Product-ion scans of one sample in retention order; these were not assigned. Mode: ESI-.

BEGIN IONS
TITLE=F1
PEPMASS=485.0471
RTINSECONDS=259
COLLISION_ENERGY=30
201.0281 100
272.1049 13
343.0984 22
END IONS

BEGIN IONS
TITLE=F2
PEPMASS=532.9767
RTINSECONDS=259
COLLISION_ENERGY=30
217.0042 100
374.9932 66
402.0005 18
END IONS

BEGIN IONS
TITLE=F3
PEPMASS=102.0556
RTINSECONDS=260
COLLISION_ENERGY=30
42.0018 100
END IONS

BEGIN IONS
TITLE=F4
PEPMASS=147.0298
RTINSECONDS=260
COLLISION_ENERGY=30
87.0083 100
END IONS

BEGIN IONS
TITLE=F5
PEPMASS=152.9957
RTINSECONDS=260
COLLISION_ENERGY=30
78.9575 100
END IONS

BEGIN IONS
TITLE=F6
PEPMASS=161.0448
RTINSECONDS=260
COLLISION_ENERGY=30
59.0153 100
END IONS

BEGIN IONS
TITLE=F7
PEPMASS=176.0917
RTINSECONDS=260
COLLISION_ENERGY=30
59.0146 100
END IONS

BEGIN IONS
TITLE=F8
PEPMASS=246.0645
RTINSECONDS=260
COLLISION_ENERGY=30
98.9730 96
130.0850 100
141.9836 21
142.9702 63
226.0432 26
END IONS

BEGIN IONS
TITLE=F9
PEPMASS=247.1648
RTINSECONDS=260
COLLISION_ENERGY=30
130.0878 100
END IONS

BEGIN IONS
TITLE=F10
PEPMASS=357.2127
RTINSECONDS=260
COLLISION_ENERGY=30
59.0142 14
143.1181 100
169.1026 24
END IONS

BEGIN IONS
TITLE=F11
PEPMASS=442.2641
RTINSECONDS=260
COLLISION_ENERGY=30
88.0386 7
158.0979 10
442.2669 100
END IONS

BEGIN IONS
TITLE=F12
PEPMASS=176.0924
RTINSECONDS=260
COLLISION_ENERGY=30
59.0146 100
END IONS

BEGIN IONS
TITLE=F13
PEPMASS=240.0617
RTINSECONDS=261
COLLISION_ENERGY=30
42.0018 100
END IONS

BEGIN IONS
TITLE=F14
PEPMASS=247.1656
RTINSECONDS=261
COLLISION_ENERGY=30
130.0874 100
END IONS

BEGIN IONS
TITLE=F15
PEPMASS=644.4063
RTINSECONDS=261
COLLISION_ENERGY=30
59.0134 7
176.0919 100
END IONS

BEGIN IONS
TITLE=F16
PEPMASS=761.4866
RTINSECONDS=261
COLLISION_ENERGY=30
176.0914 100
293.1729 13
END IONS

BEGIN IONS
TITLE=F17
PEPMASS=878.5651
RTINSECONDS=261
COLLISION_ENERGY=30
176.0921 100
293.1707 54
410.2495 4
527.3260 6
527.3461 4
END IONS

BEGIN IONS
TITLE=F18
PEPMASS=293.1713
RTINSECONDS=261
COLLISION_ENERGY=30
59.0140 100
END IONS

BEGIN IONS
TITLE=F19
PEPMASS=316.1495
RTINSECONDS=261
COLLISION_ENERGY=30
41.9985 21
59.0163 100
198.1218 31
199.1700 92
END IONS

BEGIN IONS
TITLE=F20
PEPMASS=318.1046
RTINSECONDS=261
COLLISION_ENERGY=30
59.0145 100
157.0348 14
201.0259 49
END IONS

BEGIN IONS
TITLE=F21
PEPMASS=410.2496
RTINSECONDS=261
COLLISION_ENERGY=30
59.0145 100
176.0908 33
END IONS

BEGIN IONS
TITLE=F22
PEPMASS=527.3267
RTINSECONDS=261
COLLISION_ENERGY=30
59.0138 40
176.0928 100
END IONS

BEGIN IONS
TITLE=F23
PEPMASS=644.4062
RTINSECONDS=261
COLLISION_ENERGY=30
59.0148 12
176.0925 100
END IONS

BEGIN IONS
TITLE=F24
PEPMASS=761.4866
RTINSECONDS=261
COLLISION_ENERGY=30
59.0141 4
176.0927 100
293.1707 14
END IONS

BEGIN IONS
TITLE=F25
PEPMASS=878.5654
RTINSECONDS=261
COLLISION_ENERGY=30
176.0924 100
293.1722 48
410.2529 5
527.3325 7
END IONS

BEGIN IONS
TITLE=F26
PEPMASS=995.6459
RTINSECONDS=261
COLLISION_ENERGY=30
176.0930 64
293.1716 66
410.2489 13
527.3323 100
644.4132 17
END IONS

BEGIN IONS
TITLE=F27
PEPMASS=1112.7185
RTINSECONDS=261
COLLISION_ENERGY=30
176.0923 14
293.1705 23
410.2619 5
527.3336 100
644.4084 59
761.4866 26
END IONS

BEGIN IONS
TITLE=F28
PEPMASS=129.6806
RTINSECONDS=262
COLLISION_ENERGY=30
130.0922 100
END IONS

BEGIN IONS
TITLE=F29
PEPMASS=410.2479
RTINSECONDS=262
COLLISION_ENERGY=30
59.0138 100
176.0901 23
END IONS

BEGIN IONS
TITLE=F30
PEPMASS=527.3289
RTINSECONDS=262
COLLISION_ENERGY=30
59.0143 51
176.0921 100
END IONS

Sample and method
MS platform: ABI Sciex 6600 TripleTOF
This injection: method: HILIC, negative mode; run type: pooled QC; sample source: holobiont; material: Holobiont; chromatography: HILIC; ACQUITY UPLC BEH Amide (100 x 2.1mm,1.7um)
Dataset: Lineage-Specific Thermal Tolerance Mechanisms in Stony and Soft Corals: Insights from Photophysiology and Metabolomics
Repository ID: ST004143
